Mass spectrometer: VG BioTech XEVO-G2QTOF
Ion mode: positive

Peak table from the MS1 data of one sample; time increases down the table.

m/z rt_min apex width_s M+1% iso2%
146.935 14.44 2.4e2 6 - -
139.964 14.44 2.0e2 4 - -
159.975 14.44 1.3e2 2 - -
213.923 14.45 1.7e2 2 - -
164.946 14.45 1.3e2 5 - -
159.964 14.46 4.0e2 7 - -
186.977 14.46 1.5e2 4 - -
187.959 14.46 1.2e2 5 - -
160.966 14.47 1.4e2 3 - -
169.973 14.47 1.3e2 4 - -
195.913 14.47 1.3e2 1 - -
154.966 14.47 1.9e2 5 - -
97.968 14.48 3.6e2 6 - -
114.971 14.48 1.5e2 3 - -
258.887 14.49 1.6e2 3 - -
153.125 14.49 1.2e2 9 - -
161.969 14.49 1.8e2 8 - -
156.961 14.49 1.5e2 4 - -
106.993 14.49 1.4e2 2 - -
130.005 14.49 1.4e2 1 - -
171.992 14.51 1.5e2 5 - -
154.964 14.51 1.4e2 4 - -
131.970 14.51 1.2e2 1 - -
139.962 14.52 3.8e2 6 17 -
146.938 14.55 3.4e2 9 - -
182.961 14.55 2.4e2 6 - -
186.985 14.56 1.5e2 4 - -
195.947 14.57 1.4e2 5 - -
258.881 14.57 1.4e2 4 - -
106.990 14.58 1.4e2 2 - -
156.965 14.59 2.0e2 3 - -
182.963 14.59 1.4e2 3 - -
184.986 14.59 3.5e2 2 - -
145.950 14.59 1.6e2 4 - -
140.996 14.60 1.6e2 4 - -
182.987 14.61 3.7e2 6 - -
146.934 14.61 2.0e2 5 - -
112.955 14.63 1.4e2 13 - -
97.969 14.65 3.4e2 12 - -
142.959 14.66 4.0e2 6 - -
89.940 14.66 1.4e2 6 - -
128.971 14.66 1.3e2 4 - -
156.967 14.67 2.0e2 11 - -
145.954 14.67 2.0e2 3 - -
96.960 14.70 3.8e2 3 - -
182.988 14.70 3.6e2 3 - -
241.886 14.70 2.3e2 4 - -
159.972 14.70 2.0e2 6 - -
169.975 14.70 1.8e2 4 - -
158.001 14.70 1.9e2 5 - -
149.933 14.70 1.3e2 3 - -
139.986 14.73 1.8e2 2 - -
130.010 14.73 1.7e2 4 - -
133.950 14.73 1.5e2 4 - -
182.963 14.73 2.8e2 7 - -
171.992 14.73 1.9e2 12 - -
154.968 14.73 1.8e2 5 - -
97.965 14.73 1.5e2 2 - -
159.963 14.74 3.0e2 6 - -
97.970 14.74 2.6e2 3 - -
147.932 14.74 1.3e2 5 - -
178.943 14.75 1.5e2 2 - -
153.127 14.75 1.5e2 2 - -
161.974 14.76 1.8e2 3 - -
164.949 14.78 1.5e2 1 - -
202.952 14.78 1.5e2 6 - -
186.979 14.78 1.4e2 7 - -
182.959 14.78 2.1e2 1 - -
139.964 14.79 2.8e2 12 - -
158.003 14.79 2.0e2 7 - -
147.931 14.79 1.6e2 1 - -
178.947 14.79 1.9e2 7 - -
143.961 14.80 4.3e2 5 - -
184.965 14.82 1.9e2 3 - -
142.964 14.85 2.6e2 5 - -
154.966 14.85 1.8e2 4 - -
112.955 14.85 1.4e2 5 - -
186.982 14.86 1.6e2 1 - -
156.966 14.87 2.6e2 9 - -
258.886 14.87 2.3e2 1 - -
164.948 14.87 1.3e2 7 - -
139.959 14.88 2.0e2 6 - -
149.932 14.88 1.4e2 3 - -
146.936 14.89 3.0e2 9 - -
275.889 14.89 1.7e2 6 - -
184.989 14.89 1.6e2 3 - -
100.932 14.89 1.6e2 4 - -
89.937 14.89 1.3e2 3 - -
112.954 14.90 1.3e2 2 - -
182.990 14.91 2.7e2 3 - -
97.971 14.91 2.6e2 6 - -
142.956 14.91 1.5e2 2 - -
252.873 14.91 1.4e2 1 - -
187.958 14.92 1.7e2 5 - -
146.933 14.92 2.1e2 2 - -
184.992 14.93 1.4e2 2 - -
133.948 14.95 1.3e2 1 - -
